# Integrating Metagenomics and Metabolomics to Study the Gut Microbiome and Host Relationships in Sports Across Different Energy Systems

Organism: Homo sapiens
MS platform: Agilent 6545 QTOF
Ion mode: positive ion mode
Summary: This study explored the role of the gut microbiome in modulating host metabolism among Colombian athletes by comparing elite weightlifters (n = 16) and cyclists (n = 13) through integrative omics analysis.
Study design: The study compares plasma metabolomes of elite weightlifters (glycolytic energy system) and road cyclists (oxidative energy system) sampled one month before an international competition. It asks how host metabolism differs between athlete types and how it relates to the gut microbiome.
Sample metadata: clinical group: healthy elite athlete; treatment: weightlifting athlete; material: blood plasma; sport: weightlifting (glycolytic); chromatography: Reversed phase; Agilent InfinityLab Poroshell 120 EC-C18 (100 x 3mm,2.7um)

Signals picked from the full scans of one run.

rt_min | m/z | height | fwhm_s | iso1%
11.81 | 128.951 | 1.1e3 | 17 | -
11.82 | 90.948 | 2.2e3 | 20 | -
11.82 | 281.248 | 1.5e3 | 17 | -
11.84 | 572.438 | 2.8e3 | 6 | 54
11.84 | 616.465 | 2.8e3 | 7 | 36
11.84 | 316.285 | 2.0e3 | 5 | -
11.86 | 528.411 | 3.2e3 | 7 | -
11.86 | 592.339 | 1.7e3 | 4 | -
11.86 | 121.040 | 1.2e3 | 12 | -
11.87 | 135.044 | 7.7e3 | 10 | -
11.87 | 484.385 | 2.9e3 | 11 | 34
11.87 | 333.147 | 2.1e3 | 6 | -
11.87 | 161.096 | 2.1e3 | 6 | -
11.87 | 568.429 | 1.2e3 | 12 | -
11.87 | 118.967 | 1.1e3 | 18 | -
11.89 | 581.309 | 5.7e3 | 6 | 36
11.89 | 440.359 | 2.3e3 | 10 | 32
11.89 | 379.306 | 2.1e3 | 5 | -
11.89 | 335.280 | 1.9e3 | 7 | -
11.89 | 396.333 | 1.2e3 | 10 | -
11.89 | 230.248 | 1.2e3 | 7 | -
11.89 | 279.094 | 1.1e3 | 17 | -
11.91 | 84.937 | 1.2e3 | 11 | -
11.92 | 372.349 | 7.9e3 | 5 | 33
11.94 | 121.029 | 1.3e3 | 17 | -
11.94 | 310.311 | 1.2e3 | 5 | -
11.96 | 428.373 | 5.5e3 | 4 | 38
11.96 | 219.175 | 3.2e3 | 4 | -
11.96 | 440.314 | 2.4e3 | 4 | 27
11.96 | 447.347 | 2.2e3 | 6 | -
11.96 | 122.054 | 1.2e3 | 16 | -
11.96 | 106.086 | 1.2e3 | 12 | -
11.97 | 510.356 | 7.6e3 | 5 | 29
11.97 | 502.291 | 3.1e3 | 5 | -
11.97 | 325.229 | 2.2e3 | 5 | -
11.97 | 547.160 | 2.0e3 | 5 | -
11.97 | 327.338 | 1.7e3 | 4 | -
11.97 | 732.511 | 1.1e3 | 6 | -
11.99 | 339.289 | 5.3e3 | 5 | 25
11.99 | 224.128 | 4.4e3 | 90 | -
11.99 | 207.174 | 1.7e3 | 8 | -
11.99 | 271.320 | 1.3e3 | 7 | -
12.00 | 768.553 | 1.4e3 | 12 | -
12.00 | 796.585 | 1.3e3 | 25 | -
12.02 | 660.307 | 2.9e3 | 10 | -
12.02 | 679.232 | 2.2e3 | 10 | 53
12.02 | 627.262 | 2.2e3 | 10 | 43
12.02 | 568.338 | 1.9e3 | 6 | -
12.02 | 671.200 | 1.6e3 | 10 | -
12.02 | 688.486 | 1.3e3 | 17 | -
12.04 | 572.372 | 5.8e3 | 4 | -
12.04 | 1027.671 | 4.2e3 | 4 | -
12.04 | 520.318 | 3.2e3 | 4 | -
12.04 | 1056.619 | 2.4e3 | 5 | 60
12.04 | 1092.604 | 1.9e3 | 5 | -
12.04 | 645.265 | 1.6e3 | 9 | -
12.04 | 592.321 | 1.4e3 | 8 | -
12.04 | 614.253 | 1.3e3 | 9 | -
12.04 | 437.326 | 1.3e3 | 6 | -
12.04 | 626.276 | 1.3e3 | 5 | -
12.05 | 795.011 | 7.1e3 | 4 | 82
12.05 | 564.325 | 7.0e3 | 7 | 39
12.05 | 548.813 | 6.5e3 | 4 | 94
12.05 | 550.316 | 6.3e3 | 4 | 67
12.05 | 1025.693 | 6.3e3 | 4 | -
12.05 | 809.490 | 5.4e3 | 4 | 105
12.05 | 1087.669 | 4.6e3 | 5 | 78
12.05 | 578.276 | 4.4e3 | 6 | 57
12.05 | 125.000 | 4.3e3 | 6 | -
12.05 | 867.358 | 4.2e3 | 5 | 60
12.05 | 541.329 | 3.8e3 | 4 | -
12.05 | 533.340 | 3.5e3 | 6 | 81
12.05 | 576.275 | 3.3e3 | 6 | 43
12.05 | 639.434 | 2.8e3 | 5 | -
12.05 | 624.281 | 2.7e3 | 7 | -
12.05 | 258.110 | 2.4e3 | 5 | -
12.05 | 1017.690 | 2.3e3 | 5 | 62
12.05 | 559.803 | 2.2e3 | 6 | -
12.05 | 889.336 | 2.0e3 | 6 | -
12.05 | 618.279 | 1.9e3 | 5 | -
12.05 | 581.275 | 1.9e3 | 6 | -
12.05 | 604.270 | 1.8e3 | 8 | -
12.05 | 644.458 | 1.6e3 | 19 | -
12.05 | 1094.611 | 1.5e3 | 4 | -
12.05 | 166.063 | 1.2e3 | 5 | -
12.05 | 135.117 | 1.2e3 | 35 | -
12.05 | 593.278 | 1.2e3 | 5 | -
12.05 | 561.807 | 1.2e3 | 4 | -
12.07 | 485.265 | 5.2e3 | 6 | 26
12.07 | 590.332 | 3.8e3 | 5 | 29
12.07 | 611.244 | 3.7e3 | 10 | 50
12.07 | 606.309 | 3.4e3 | 6 | 26
12.07 | 617.279 | 2.6e3 | 7 | -
12.07 | 831.335 | 1.8e3 | 7 | 47
12.07 | 809.354 | 1.7e3 | 6 | -
12.07 | 561.360 | 1.6e3 | 6 | -
12.07 | 593.322 | 1.3e3 | 6 | -
12.07 | 646.267 | 1.3e3 | 7 | -
12.09 | 644.263 | 4.3e3 | 9 | -
12.09 | 689.261 | 3.1e3 | 10 | 42
12.09 | 605.277 | 2.8e3 | 8 | -
12.09 | 632.312 | 2.4e3 | 9 | -
12.09 | 642.299 | 1.6e3 | 9 | -
12.09 | 227.201 | 1.4e3 | 21 | -
12.09 | 634.308 | 1.4e3 | 8 | -
12.09 | 774.011 | 1.1e3 | 5 | -
12.10 | 277.181 | 2.9e3 | 4 | -
12.10 | 417.337 | 2.1e3 | 3 | -
12.10 | 556.406 | 1.4e3 | 11 | -
12.10 | 669.204 | 1.4e3 | 11 | -
12.10 | 600.433 | 1.3e3 | 19 | -
12.10 | 805.588 | 1.1e3 | 7 | -
12.12 | 428.372 | 2.1e3 | 6 | -
12.12 | 780.596 | 1.3e3 | 7 | -
12.12 | 298.380 | 1.2e3 | 57 | -
12.14 | 414.358 | 2.4e3 | 6 | -
12.14 | 415.361 | 1.2e3 | 6 | -
12.15 | 93.070 | 1.2e3 | 13 | -
12.17 | 102.955 | 1.3e3 | 24 | -
12.17 | 70.942 | 1.2e3 | 23 | -
12.17 | 101.948 | 1.2e3 | 13 | -
12.19 | 163.076 | 6.0e3 | 11 | -
12.19 | 530.325 | 3.2e3 | 7 | -
12.19 | 271.206 | 2.6e3 | 4 | -
12.19 | 398.364 | 2.1e3 | 5 | -
12.20 | 445.296 | 8.0e3 | 4 | 34
12.20 | 548.372 | 7.8e3 | 4 | 33
12.20 | 299.162 | 5.2e3 | 5 | -
12.20 | 105.033 | 5.2e3 | 11 | -
12.20 | 421.233 | 3.9e3 | 5 | 38
12.20 | 365.136 | 2.7e3 | 13 | -
12.22 | 141.113 | 1.6e3 | 17 | -
12.22 | 292.228 | 1.5e3 | 6 | -
12.25 | 416.373 | 2.4e3 | 8 | -
12.25 | 594.353 | 1.8e3 | 4 | -
12.27 | 532.338 | 2.7e3 | 5 | -
12.27 | 271.264 | 1.9e3 | 31 | 29
12.27 | 225.185 | 1.3e3 | 6 | -
12.27 | 534.292 | 1.3e3 | 9 | -
12.27 | 539.247 | 1.2e3 | 8 | -
12.30 | 112.100 | 1.4e3 | 8 | -
12.32 | 452.373 | 5.8e3 | 4 | 36
12.32 | 358.368 | 3.9e3 | 6 | -
12.32 | 414.358 | 2.1e3 | 4 | 41
12.32 | 219.174 | 1.4e3 | 14 | -
12.32 | 74.938 | 1.4e3 | 12 | -
12.33 | 385.380 | 2.1e3 | 5 | -
12.33 | 355.285 | 1.9e3 | 5 | -
12.33 | 458.349 | 1.7e3 | 6 | 35
12.33 | 386.383 | 1.1e3 | 21 | -
12.35 | 787.661 | 1.6e3 | 31 | -
12.35 | 102.947 | 1.5e3 | 23 | -
12.35 | 395.278 | 1.5e3 | 8 | -
12.35 | 371.164 | 1.2e3 | 13 | -
12.35 | 566.400 | 1.2e3 | 8 | -
12.35 | 221.154 | 1.1e3 | 8 | -
12.37 | 101.060 | 7.5e3 | 5 | -
12.37 | 281.173 | 5.7e3 | 5 | -
12.37 | 83.049 | 2.7e3 | 5 | -
12.37 | 55.055 | 1.6e3 | 7 | -
12.38 | 111.044 | 6.6e3 | 5 | -
12.38 | 369.385 | 5.4e3 | 5 | 22
12.38 | 544.388 | 2.3e3 | 6 | 77
12.38 | 440.409 | 2.0e3 | 8 | -
12.38 | 185.117 | 1.9e3 | 7 | -
12.38 | 398.365 | 1.2e3 | 7 | -
12.38 | 324.327 | 1.2e3 | 4 | -
12.40 | 256.299 | 1.2e3 | 13 | -
12.42 | 530.359 | 7.0e3 | 5 | 24
12.42 | 522.876 | 2.4e3 | 8 | -
12.42 | 465.173 | 1.5e3 | 11 | -
12.42 | 546.333 | 1.2e3 | 3 | -
12.43 | 500.361 | 5.3e3 | 6 | 47
12.43 | 577.170 | 2.7e3 | 8 | -
12.43 | 491.849 | 1.9e3 | 5 | -
12.43 | 534.393 | 1.2e3 | 5 | -
12.43 | 609.275 | 1.1e3 | 4 | -
12.45 | 223.064 | 7.7e3 | 4 | -
12.45 | 104.107 | 5.1e3 | 6 | -
12.45 | 570.353 | 3.6e3 | 5 | -
12.45 | 225.043 | 3.5e3 | 4 | -
12.45 | 549.413 | 1.7e3 | 7 | -
12.45 | 140.069 | 1.2e3 | 28 | -
12.47 | 478.347 | 5.7e3 | 5 | 47
12.47 | 469.836 | 3.6e3 | 4 | 52
12.47 | 259.112 | 2.0e3 | 4 | -
12.47 | 780.586 | 1.7e3 | 11 | 50
12.50 | 456.335 | 4.2e3 | 6 | 60
12.50 | 447.822 | 3.9e3 | 5 | 43
12.50 | 459.179 | 1.8e3 | 8 | -
12.50 | 894.636 | 1.8e3 | 7 | 61
12.50 | 123.117 | 1.2e3 | 26 | -
12.52 | 443.205 | 3.3e3 | 6 | -
12.52 | 319.285 | 2.9e3 | 7 | -
12.52 | 421.224 | 2.1e3 | 7 | -
12.52 | 341.267 | 1.9e3 | 7 | -
12.52 | 502.330 | 1.3e3 | 6 | -
12.53 | 850.610 | 3.8e3 | 6 | 46
12.53 | 425.810 | 3.6e3 | 5 | 47
12.53 | 548.335 | 3.0e3 | 4 | -
12.53 | 273.185 | 2.8e3 | 4 | -
12.53 | 149.059 | 2.4e3 | 5 | -
12.53 | 434.324 | 2.2e3 | 6 | -
12.53 | 585.376 | 1.3e3 | 37 | -
12.53 | 340.209 | 1.2e3 | 4 | -
12.55 | 355.070 | 6.9e3 | 4 | 38
12.55 | 297.083 | 6.8e3 | 5 | 21
12.55 | 149.045 | 6.7e3 | 4 | -
12.55 | 371.102 | 6.6e3 | 4 | -
12.55 | 207.033 | 4.9e3 | 5 | -
12.55 | 411.094 | 4.6e3 | 4 | -
12.55 | 324.363 | 4.1e3 | 9 | -
12.55 | 372.102 | 3.1e3 | 4 | -
12.55 | 417.298 | 1.3e3 | 10 | -
12.57 | 95.086 | 1.4e3 | 40 | -
12.57 | 327.197 | 1.3e3 | 7 | -
12.57 | 128.951 | 1.2e3 | 18 | -
12.58 | 346.009 | 1.7e3 | 31 | -
12.58 | 403.796 | 1.6e3 | 5 | 64
12.58 | 239.201 | 1.3e3 | 11 | -
12.58 | 406.331 | 1.3e3 | 6 | -
12.62 | 93.034 | 7.8e3 | 5 | -
12.62 | 590.383 | 7.8e3 | 5 | 33
12.62 | 548.373 | 5.9e3 | 5 | -
12.62 | 68.997 | 3.2e3 | 5 | -
12.62 | 399.179 | 3.0e3 | 4 | -
12.62 | 150.051 | 2.1e3 | 4 | -
12.62 | 797.589 | 2.1e3 | 11 | -
12.62 | 523.360 | 2.0e3 | 7 | -
12.62 | 157.013 | 2.0e3 | 4 | -
12.62 | 137.097 | 1.2e3 | 10 | -
12.62 | 426.359 | 1.2e3 | 7 | -
12.63 | 811.668 | 7.9e3 | 5 | 67
12.63 | 792.591 | 7.7e3 | 5 | -
12.63 | 508.377 | 7.5e3 | 6 | 53
12.63 | 813.683 | 7.4e3 | 6 | 45
12.63 | 807.578 | 7.1e3 | 9 | -
12.63 | 191.143 | 6.0e3 | 5 | -
12.63 | 139.003 | 5.9e3 | 5 | -
12.63 | 689.560 | 5.8e3 | 5 | 44
12.63 | 306.092 | 5.8e3 | 5 | 26
12.63 | 496.374 | 5.7e3 | 5 | 27
12.63 | 757.621 | 5.2e3 | 5 | -
12.63 | 598.387 | 4.7e3 | 4 | 37
12.63 | 780.589 | 3.9e3 | 10 | 49
12.63 | 719.570 | 3.8e3 | 5 | -
12.63 | 731.605 | 3.8e3 | 5 | 49
12.63 | 836.616 | 3.8e3 | 5 | -
12.63 | 291.068 | 3.6e3 | 4 | -
12.63 | 734.569 | 3.4e3 | 5 | 28
12.63 | 701.561 | 2.9e3 | 5 | 50
12.63 | 687.545 | 2.7e3 | 4 | -
12.63 | 715.576 | 2.7e3 | 5 | 62
12.63 | 799.670 | 2.0e3 | 6 | -
12.63 | 754.540 | 2.0e3 | 5 | 66
12.63 | 717.592 | 1.7e3 | 5 | -
12.63 | 125.000 | 1.7e3 | 7 | -
12.63 | 706.538 | 1.7e3 | 5 | -
12.63 | 482.362 | 1.6e3 | 6 | -
12.63 | 135.080 | 1.3e3 | 13 | -
12.63 | 838.631 | 1.2e3 | 8 | -
12.65 | 732.555 | 6.7e3 | 5 | 58
12.65 | 506.362 | 5.4e3 | 5 | 28
12.65 | 835.605 | 4.4e3 | 5 | -
12.65 | 809.648 | 3.5e3 | 6 | -
12.65 | 818.606 | 2.5e3 | 8 | -
12.65 | 161.096 | 2.2e3 | 15 | -
12.65 | 675.542 | 2.2e3 | 8 | -
12.65 | 209.154 | 2.2e3 | 7 | -
12.65 | 743.610 | 2.1e3 | 7 | -
12.65 | 798.601 | 1.9e3 | 7 | -
12.65 | 287.150 | 1.7e3 | 4 | -
12.65 | 791.573 | 1.6e3 | 18 | -
12.65 | 165.091 | 1.6e3 | 14 | -
12.65 | 725.558 | 1.4e3 | 11 | -
12.65 | 243.007 | 1.3e3 | 9 | -
12.65 | 568.389 | 1.2e3 | 10 | -
12.66 | 355.285 | 4.4e3 | 4 | -
12.66 | 395.277 | 4.1e3 | 7 | -
12.66 | 217.122 | 1.7e3 | 7 | -
12.66 | 158.154 | 1.5e3 | 23 | -
12.66 | 139.112 | 1.2e3 | 14 | -
12.66 | 68.983 | 1.1e3 | 11 | -
12.68 | 301.217 | 2.7e3 | 4 | -
12.68 | 546.375 | 1.8e3 | 7 | 87
12.70 | 107.086 | 2.4e3 | 9 | -
12.70 | 613.452 | 1.8e3 | 7 | -
12.70 | 338.364 | 1.3e3 | 8 | -
12.70 | 272.260 | 1.2e3 | 16 | -
12.70 | 416.371 | 1.2e3 | 16 | -
12.70 | 372.347 | 1.2e3 | 8 | -
12.71 | 540.427 | 2.8e3 | 5 | -
12.71 | 98.972 | 1.1e3 | 14 | -
12.73 | 569.428 | 2.6e3 | 7 | 39
12.73 | 380.338 | 2.3e3 | 8 | -
12.73 | 524.863 | 2.0e3 | 7 | -
12.73 | 279.094 | 1.5e3 | 63 | -
12.75 | 536.372 | 4.6e3 | 9 | 38
12.75 | 487.231 | 4.5e3 | 5 | 26
12.75 | 503.205 | 3.7e3 | 7 | 31
12.76 | 385.293 | 5.7e3 | 8 | 25
12.76 | 363.311 | 4.9e3 | 6 | 36
12.76 | 502.349 | 4.5e3 | 9 | 60
12.76 | 465.250 | 3.3e3 | 6 | -
12.76 | 525.401 | 2.8e3 | 6 | 41
12.76 | 230.249 | 1.4e3 | 13 | -
12.76 | 251.201 | 1.3e3 | 8 | -
12.76 | 101.940 | 1.2e3 | 7 | -
12.78 | 481.374 | 4.5e3 | 5 | -
12.78 | 493.834 | 1.5e3 | 13 | 88
12.78 | 860.519 | 1.1e3 | 5 | -
12.80 | 480.335 | 3.9e3 | 10 | 54
12.80 | 796.584 | 2.0e3 | 12 | -
12.80 | 942.638 | 1.9e3 | 9 | 65
12.80 | 459.327 | 1.3e3 | 5 | -
12.81 | 437.348 | 6.1e3 | 6 | 36
12.81 | 133.086 | 3.5e3 | 14 | -
12.81 | 283.224 | 1.3e3 | 4 | -
12.83 | 482.325 | 8.1e3 | 5 | 38
12.83 | 341.305 | 7.0e3 | 5 | -
12.83 | 311.295 | 4.5e3 | 5 | -
12.83 | 449.809 | 4.3e3 | 5 | 52
12.83 | 898.611 | 4.0e3 | 9 | 55
12.83 | 458.322 | 3.1e3 | 7 | 43
12.83 | 395.278 | 3.0e3 | 4 | -
12.83 | 471.822 | 2.5e3 | 10 | 75
12.83 | 119.087 | 2.5e3 | 7 | -
12.83 | 482.373 | 2.5e3 | 7 | -
12.83 | 355.284 | 2.2e3 | 4 | -
12.83 | 772.472 | 1.8e3 | 6 | -
12.83 | 135.081 | 1.3e3 | 7 | -
12.85 | 496.377 | 4.0e3 | 8 | 38
12.85 | 305.269 | 3.5e3 | 6 | -
12.85 | 366.322 | 1.6e3 | 5 | -
12.85 | 122.054 | 1.5e3 | 46 | -
12.85 | 57.070 | 1.5e3 | 41 | -
12.85 | 99.924 | 1.2e3 | 9 | -
12.85 | 724.524 | 1.2e3 | 16 | -
12.85 | 885.505 | 1.2e3 | 34 | -
12.85 | 239.148 | 1.2e3 | 20 | -
12.86 | 227.201 | 1.5e3 | 13 | -
12.86 | 151.097 | 1.4e3 | 11 | -
12.86 | 419.317 | 1.3e3 | 15 | -
12.86 | 579.499 | 1.2e3 | 10 | -
12.86 | 112.099 | 1.2e3 | 9 | -
12.88 | 228.232 | 2.3e3 | 5 | -
12.88 | 195.122 | 1.5e3 | 32 | -
12.88 | 436.309 | 1.1e3 | 5 | -
12.88 | 123.117 | 1.1e3 | 5 | -
12.90 | 494.361 | 3.1e3 | 6 | -
12.91 | 429.319 | 5.9e3 | 8 | 24
12.91 | 407.336 | 2.7e3 | 6 | -
12.91 | 531.258 | 2.4e3 | 9 | -
12.91 | 781.591 | 1.7e3 | 12 | -
12.91 | 566.339 | 1.2e3 | 4 | -
12.91 | 271.320 | 1.1e3 | 31 | -
12.93 | 646.279 | 7.7e3 | 4 | 37
12.93 | 125.000 | 6.6e3 | 5 | -
12.93 | 104.107 | 5.2e3 | 4 | -
12.93 | 424.364 | 4.8e3 | 6 | 33
12.93 | 506.361 | 4.4e3 | 5 | -
12.93 | 820.527 | 4.0e3 | 12 | -
12.93 | 626.296 | 4.0e3 | 4 | 41
12.93 | 623.291 | 3.1e3 | 5 | -
12.93 | 606.286 | 2.7e3 | 5 | -
12.93 | 487.281 | 2.5e3 | 4 | -
12.93 | 613.260 | 2.0e3 | 5 | -
12.93 | 240.101 | 1.4e3 | 4 | -
12.93 | 797.531 | 1.3e3 | 29 | -
12.93 | 608.324 | 1.3e3 | 4 | -
12.93 | 616.266 | 1.2e3 | 5 | -
12.93 | 551.396 | 1.2e3 | 12 | -
12.95 | 259.170 | 3.1e3 | 5 | -
12.95 | 547.231 | 1.9e3 | 7 | -
12.95 | 662.253 | 1.7e3 | 5 | -
12.95 | 504.319 | 1.3e3 | 5 | -
12.95 | 681.244 | 1.2e3 | 4 | -
12.95 | 478.349 | 1.1e3 | 25 | -
12.96 | 167.993 | 3.1e3 | 4 | -
12.96 | 463.341 | 2.3e3 | 17 | -
12.96 | 906.488 | 1.6e3 | 31 | -
12.96 | 158.154 | 1.5e3 | 21 | -
12.96 | 865.532 | 1.3e3 | 12 | -
12.98 | 263.237 | 2.3e3 | 17 | -
12.98 | 395.240 | 2.1e3 | 4 | -
12.98 | 705.478 | 1.3e3 | 8 | -
12.98 | 133.101 | 1.2e3 | 36 | -
13.01 | 661.452 | 2.0e3 | 6 | -
13.01 | 75.955 | 1.1e3 | 27 | -
13.03 | 163.112 | 3.0e3 | 4 | -
13.03 | 416.366 | 1.5e3 | 11 | -
13.03 | 585.375 | 1.2e3 | 14 | -
13.03 | 828.553 | 1.2e3 | 16 | -
13.03 | 920.456 | 1.2e3 | 29 | -
13.04 | 312.363 | 6.8e3 | 9 | 31
13.04 | 454.389 | 6.6e3 | 6 | -
13.04 | 468.391 | 6.0e3 | 6 | 33
13.04 | 575.285 | 4.5e3 | 7 | 39
13.04 | 107.049 | 4.1e3 | 15 | -
13.04 | 473.345 | 3.5e3 | 6 | -
